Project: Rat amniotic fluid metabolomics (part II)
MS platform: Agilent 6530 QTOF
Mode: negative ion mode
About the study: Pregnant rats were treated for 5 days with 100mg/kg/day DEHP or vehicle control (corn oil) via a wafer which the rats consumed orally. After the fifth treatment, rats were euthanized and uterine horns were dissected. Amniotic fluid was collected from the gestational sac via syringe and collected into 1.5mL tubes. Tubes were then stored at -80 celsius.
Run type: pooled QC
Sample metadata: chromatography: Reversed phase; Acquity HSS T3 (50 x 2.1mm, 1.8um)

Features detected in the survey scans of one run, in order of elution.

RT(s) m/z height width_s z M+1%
67 113.020 2.5e3 7 - -
67 160.841 2.0e3 12 - -
67 367.994 1.0e3 3 - -
67 131.038 1.2e3 7 - -
67 250.975 1.1e3 5 - -
67 266.934 9.4e2 7 - -
68 162.839 2.2e3 12 - -
68 307.938 1.1e3 5 - -
68 209.063 1.4e3 11 - -
68 290.878 1.1e3 2 - -
68 257.821 1.0e3 4 - -
68 956.975 9.9e2 16 - -
68 205.034 9.1e2 7 - -
69 342.045 1.5e3 6 - -
69 207.051 1.5e3 24 - -
69 367.934 1.3e3 5 - -
69 167.031 1.2e3 3 - -
69 243.956 1.1e3 7 - -
69 186.928 1.1e3 10 - -
69 137.034 9.5e2 11 - -
69 245.951 9.3e2 5 - -
70 451.040 2.1e3 10 1 37
70 359.987 1.5e3 4 - -
70 391.057 1.4e3 5 - -
70 473.022 9.8e2 4 - -
70 305.942 2.6e3 7 - -
70 288.879 2.5e3 4 - -
70 290.874 2.3e3 2 - -
70 258.077 1.9e3 3 - -
70 399.007 1.8e3 5 - -
70 393.066 1.2e3 7 - -
70 327.926 1.1e3 6 - -
70 443.097 1.1e3 4 - -
70 257.993 9.5e2 5 - -
71 389.050 2.7e3 5 - -
71 337.018 2.0e3 5 - -
71 399.078 1.8e3 6 - -
71 482.116 1.2e3 4 - -
71 302.022 1.1e3 5 - -
71 534.149 1.0e3 4 - -
71 243.952 9.7e2 6 - -
71 268.045 9.9e2 4 - -
72 198.039 9.2e2 5 - -
73 145.061 2.9e3 20 - -
73 88.041 1.7e3 5 - -
73 159.029 1.6e3 9 - -
73 374.113 1.3e3 7 - -
73 290.081 1.1e3 4 - -
73 519.035 9.8e2 4 - -
73 71.014 9.7e2 4 - -
74 155.014 4.6e3 7 - -
74 316.041 2.8e3 9 - -
74 156.916 1.3e3 5 - -
74 306.012 2.3e3 16 - -
74 360.064 1.7e3 10 - -
74 341.036 1.6e3 4 - -
74 412.029 1.1e3 5 - -
75 404.130 3.1e3 3 - -
75 270.965 1.2e3 6 - -
75 174.075 1.1e3 6 - -
75 350.109 3.3e3 6 1 19
75 310.024 2.4e3 8 - -
75 321.998 1.6e3 10 - -
75 367.997 1.3e3 7 1 39
75 359.973 1.3e3 7 - -
76 242.063 2.0e3 6 - -
76 201.044 1.9e3 3 - -
76 463.122 1.4e3 5 - -
76 221.008 1.0e3 5 - -
76 354.059 1.0e3 7 - -
76 463.929 9.3e2 8 - -
76 306.094 2.6e3 5 - -
76 295.984 2.5e3 10 - -
76 165.037 2.0e3 11 - -
76 205.086 1.8e3 4 - -
76 305.938 1.4e3 5 - -
76 283.039 1.1e3 3 - -
76 368.065 1.1e3 4 - -
76 441.955 1.0e3 4 - -
76 241.042 1.0e3 2 - -
77 525.055 2.7e3 6 1 32
77 451.105 1.6e3 5 1 28
77 399.097 1.6e3 5 - -
77 495.134 1.6e3 6 1 34
77 303.049 1.4e3 8 - -
77 419.968 1.4e3 9 - -
77 218.041 4.4e3 5 - -
77 276.065 3.8e3 7 - -
77 580.160 3.4e3 3 1 29
77 360.128 3.1e3 8 - -
77 519.043 2.3e3 6 - -
77 185.008 2.1e3 4 - -
77 644.135 1.8e3 5 1 36
77 435.066 1.8e3 6 - -
77 638.120 1.5e3 4 1 39
77 497.055 1.4e3 5 - -
77 722.095 1.4e3 5 - -
77 361.988 1.3e3 9 - -
77 448.157 1.3e3 4 - -
77 176.976 1.3e3 5 - -
77 783.215 1.1e3 3 - -
77 789.230 1.1e3 3 - -
77 499.043 1.1e3 8 - -
77 408.139 9.8e2 4 - -
77 199.067 9.1e2 4 - -
78 405.107 3.9e3 5 1 29
78 357.976 3.1e3 9 - -
78 236.969 2.9e3 4 - -
78 342.056 2.9e3 4 - -
78 445.093 2.2e3 6 - -
78 379.098 2.1e3 9 - -
78 297.981 1.5e3 9 - -
78 175.021 1.5e3 8 - -
78 209.066 1.3e3 5 - -
78 236.056 1.0e3 6 - -
78 437.063 9.3e2 6 - -
78 583.014 9.1e2 7 1 43
78 229.035 1.9e3 4 - -
78 99.009 1.2e3 4 - -
79 111.017 1.2e3 22 - -
79 205.032 1.2e3 7 - -
80 281.184 1.5e3 5 - -
80 283.038 1.4e3 5 - -
80 434.141 1.1e3 2 - -
80 395.108 9.6e2 4 - -
80 341.031 4.4e3 6 - -
80 391.134 3.2e3 3 - -
80 357.054 1.7e3 4 - -
80 311.047 1.5e3 6 - -
80 148.065 1.2e3 3 - -
81 357.058 1.5e3 5 - -
81 347.108 3.1e3 3 1 26
81 266.061 1.6e3 2 - -
81 328.035 9.5e2 4 - -
82 302.052 2.1e3 4 - -
82 342.042 1.3e3 6 - -
82 197.022 1.1e3 11 - -
82 277.022 9.1e2 4 - -
82 229.068 4.0e3 4 1 13
82 320.062 3.2e3 6 - -
82 162.997 2.4e3 6 - -
83 201.053 2.7e3 5 - -
83 145.056 2.0e3 4 - -
83 232.998 1.7e3 7 - -
83 377.139 1.2e3 4 - -
83 92.928 1.1e3 22 - -
83 248.975 1.1e3 4 - -
83 324.098 1.1e3 5 - -
83 228.985 1.0e3 5 - -
83 301.103 9.6e2 3 - -
83 216.909 4.1e3 31 - -
83 156.915 1.9e3 26 - -
83 147.026 1.8e3 5 - -
83 144.030 1.8e3 5 - -
83 164.836 1.8e3 16 - -
83 199.030 1.4e3 6 - -
83 205.086 1.2e3 5 - -
84 154.918 5.0e3 34 - -
84 269.085 1.8e3 10 - -
84 131.039 9.5e2 6 - -
84 318.088 1.8e3 4 - -
84 142.050 1.2e3 7 - -
85 245.063 2.9e3 7 - -
85 238.892 1.2e3 14 - -
85 176.901 1.1e3 27 - -
85 194.927 2.5e3 19 - -
85 245.060 2.3e3 3 - -
86 270.075 2.2e3 2 - -
86 418.136 1.4e3 12 - -
86 247.041 1.3e3 6 - -
86 298.066 9.6e2 5 - -
86 294.062 9.5e2 6 - -
86 400.111 3.2e3 6 1 36
86 201.058 2.4e3 11 - -
86 293.055 2.2e3 5 - -
86 202.070 1.0e3 10 - -
86 218.035 1.0e3 8 - -
86 184.096 9.6e2 5 - -
87 173.009 4.2e3 6 - -
87 318.018 1.8e3 14 - -
87 130.958 9.8e2 14 - -
87 129.021 4.1e3 5 - -
87 317.021 1.7e3 7 - -
87 292.929 1.4e3 12 - -
87 334.050 1.3e3 12 - -
87 290.933 1.3e3 9 - -
87 254.955 1.3e3 5 - -
88 257.957 4.8e3 11 - -
88 145.058 4.3e3 13 - -
88 257.080 3.0e3 8 - -
88 190.043 2.7e3 8 - -
88 360.100 2.3e3 10 - -
88 446.192 2.2e3 10 - -
88 290.080 1.6e3 13 - -
88 305.053 1.6e3 4 - -
88 452.210 1.4e3 10 - -
88 256.957 1.4e3 12 - -
88 268.074 1.3e3 13 - -
88 316.109 9.2e2 6 - -
88 445.188 4.3e3 10 - -
